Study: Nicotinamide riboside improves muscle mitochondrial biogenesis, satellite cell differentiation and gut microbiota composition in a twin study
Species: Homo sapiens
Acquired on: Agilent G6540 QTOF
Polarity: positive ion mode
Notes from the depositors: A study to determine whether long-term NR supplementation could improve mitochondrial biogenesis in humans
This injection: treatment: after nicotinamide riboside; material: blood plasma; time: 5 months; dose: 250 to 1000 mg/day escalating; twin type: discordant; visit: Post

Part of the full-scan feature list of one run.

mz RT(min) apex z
868.121 6.55 1.6e3 -
890.101 6.55 1.0e3 -
115.087 6.55 9.3e2 -
493.063 6.55 9.2e2 -
494.070 6.55 9.0e2 -
889.094 6.55 8.6e2 -
395.357 6.55 7.4e2 -
116.071 6.55 7.1e2 -
158.091 6.55 4.9e2 -
839.070 6.55 4.8e2 -
672.526 6.55 3.8e2 -
544.094 6.56 2.3e3 -
264.120 6.56 1.3e3 -
70.065 6.56 9.8e2 -
543.088 6.56 7.8e2 -
150.114 6.56 5.1e2 -
112.038 6.56 3.9e2 -
90.935 6.56 3.9e2 -
164.092 6.58 1.5e3 -
210.160 6.58 5.7e2 -
225.133 6.58 5.7e2 -
181.170 6.58 4.7e2 -
289.290 6.58 4.2e2 -
312.324 6.58 4.1e2 -
509.931 6.59 4.7e2 -
600.473 6.59 4.4e2 -
162.126 6.59 4.4e2 -
317.054 6.59 4.2e2 -
243.135 6.59 3.9e2 -
736.987 6.60 1.0e3 -
235.093 6.60 3.8e2 -
171.150 6.60 3.8e2 -
382.993 6.61 5.8e2 -
468.094 6.61 4.5e2 -
365.102 6.61 4.1e2 -
390.982 6.62 1.1e3 -
227.170 6.62 5.2e2 -
488.949 6.62 4.5e2 -
284.296 6.63 1.1e3 -
364.340 6.63 8.3e2 -
487.951 6.63 8.1e2 -
439.382 6.63 7.2e2 -
316.322 6.63 5.7e2 -
242.221 6.63 4.7e2 -
340.350 6.63 4.4e2 -
745.951 6.63 4.4e2 -
675.676 6.63 4.1e2 -
537.534 6.64 9.3e2 -
208.133 6.64 6.5e2 -
257.225 6.64 4.2e2 -
385.351 6.64 4.1e2 -
333.299 6.65 5.3e2 -
138.057 6.65 4.1e2 -
130.159 6.66 2.0e3 1
312.326 6.66 5.3e2 -
584.473 6.67 6.4e2 -
746.961 6.67 6.4e2 -
150.112 6.67 5.0e2 -
488.959 6.67 4.0e2 -
384.403 6.68 5.4e2 -
203.064 6.68 5.1e2 -
141.959 6.68 4.9e2 -
272.234 6.68 4.9e2 -
419.998 6.69 1.0e3 1
244.192 6.69 7.8e2 -
139.050 6.69 5.3e2 -
724.983 6.70 6.3e2 1
322.283 6.70 4.8e2 -
116.071 6.71 6.2e2 -
395.997 6.71 5.2e2 -
748.965 6.71 4.4e2 -
157.061 6.72 8.7e2 -
146.080 6.72 6.2e2 -
398.977 6.72 5.7e2 -
523.854 6.72 5.2e2 -
198.159 6.72 4.8e2 -
398.373 6.72 4.0e2 -
132.102 6.73 1.2e3 -
225.130 6.73 6.1e2 -
189.087 6.74 1.6e3 -
595.047 6.74 1.1e3 -
585.074 6.74 8.7e2 -
255.037 6.74 7.6e2 -
261.120 6.74 6.8e2 -
562.085 6.74 6.7e2 -
617.026 6.74 6.2e2 -
114.056 6.74 5.0e2 -
262.140 6.74 4.4e2 -
563.091 6.75 1.1e3 -
141.065 6.75 4.5e2 -
145.982 6.75 4.2e2 -
266.222 6.76 5.3e2 -
513.417 6.76 4.2e2 -
112.039 6.77 5.7e2 -
428.381 6.77 3.9e2 -
104.071 6.78 1.6e3 -
123.085 6.78 1.3e3 -
658.509 6.78 4.6e2 -
222.113 6.79 8.9e2 -
227.169 6.79 6.1e2 -
600.468 6.79 6.0e2 -
90.935 6.79 6.0e2 -
242.222 6.79 4.7e2 -
372.273 6.79 4.2e2 -
114.065 6.79 4.2e2 -
199.133 6.80 6.5e2 -
424.976 6.80 4.6e2 -
565.568 6.80 4.5e2 -
425.368 6.80 4.2e2 -
185.056 6.81 1.0e3 -
276.195 6.81 9.5e2 -
223.989 6.81 6.9e2 -
644.493 6.81 5.8e2 -
214.179 6.81 5.2e2 -
226.179 6.81 4.7e2 -
257.223 6.81 3.9e2 -
189.133 6.83 8.8e2 -
244.191 6.84 8.3e2 -
708.508 6.84 7.6e2 -
239.148 6.84 6.3e2 -
527.438 6.84 4.8e2 -
208.131 6.84 4.3e2 -
219.098 6.85 8.0e2 -
664.457 6.85 7.6e2 -
203.064 6.85 5.4e2 -
229.197 6.85 5.1e2 -
322.287 6.85 4.8e2 -
395.362 6.85 4.0e2 -
341.902 6.85 4.0e2 -
157.133 6.85 3.8e2 -
439.387 6.86 6.5e2 -
483.408 6.86 6.4e2 -
413.266 6.86 4.5e2 -
123.055 6.86 4.2e2 -
114.091 6.86 3.8e2 -
205.082 6.87 9.5e2 -
357.251 6.87 5.6e2 -
142.098 6.87 5.6e2 -
195.185 6.87 4.5e2 -
384.347 6.88 1.0e3 1
485.994 6.88 4.1e2 -
468.967 6.89 8.6e2 -
145.985 6.89 6.4e2 -
311.313 6.89 5.0e2 -
226.159 6.90 8.6e2 -
208.134 6.90 6.3e2 -
571.462 6.90 5.7e2 -
146.081 6.90 4.7e2 -
182.985 6.91 9.8e2 -
103.050 6.91 6.4e2 -
157.134 6.92 6.0e2 -
428.339 6.93 7.6e2 -
134.045 6.93 6.4e2 -
541.451 6.93 4.4e2 -
390.982 6.93 4.1e2 -
391.343 6.94 4.6e2 -
524.068 6.97 6.1e2 -
240.029 6.97 4.6e2 -
226.183 6.97 4.1e2 -
227.173 6.98 7.3e2 -
373.068 6.98 7.0e2 -
483.408 6.98 6.3e2 -
501.079 6.98 5.5e2 -
137.071 6.98 4.3e2 -
200.041 6.99 1.4e3 -
365.064 6.99 1.0e3 -
439.382 6.99 6.8e2 -
375.065 6.99 5.8e2 -
256.001 6.99 5.7e2 -
425.366 6.99 5.3e2 -
83.061 6.99 4.9e2 -
272.231 6.99 4.2e2 -
502.086 7.00 1.0e3 -
130.086 7.00 7.9e2 -
409.372 7.00 5.5e2 -
93.045 7.00 4.9e2 -
535.044 7.01 3.9e2 -
199.130 7.02 6.2e2 -
707.490 7.02 4.8e2 -
325.202 7.02 4.6e2 -
111.055 7.03 5.3e2 -
239.149 7.04 4.9e2 -
139.051 7.04 4.7e2 -
157.170 7.05 5.9e2 -
453.403 7.05 4.2e2 -
358.366 7.05 4.0e2 -
223.989 7.06 4.2e2 -
377.325 7.07 4.1e2 -
242.222 7.07 4.0e2 -
469.390 7.07 3.9e2 -
124.039 7.08 5.0e2 -
251.185 7.09 4.5e2 -
395.357 7.10 7.8e2 -
243.288 7.10 6.9e2 -
229.198 7.10 6.2e2 -
162.113 7.10 4.6e2 -
658.510 7.10 4.3e2 -
282.279 7.10 3.8e2 -
428.337 7.11 7.3e2 -
212.144 7.12 6.2e2 -
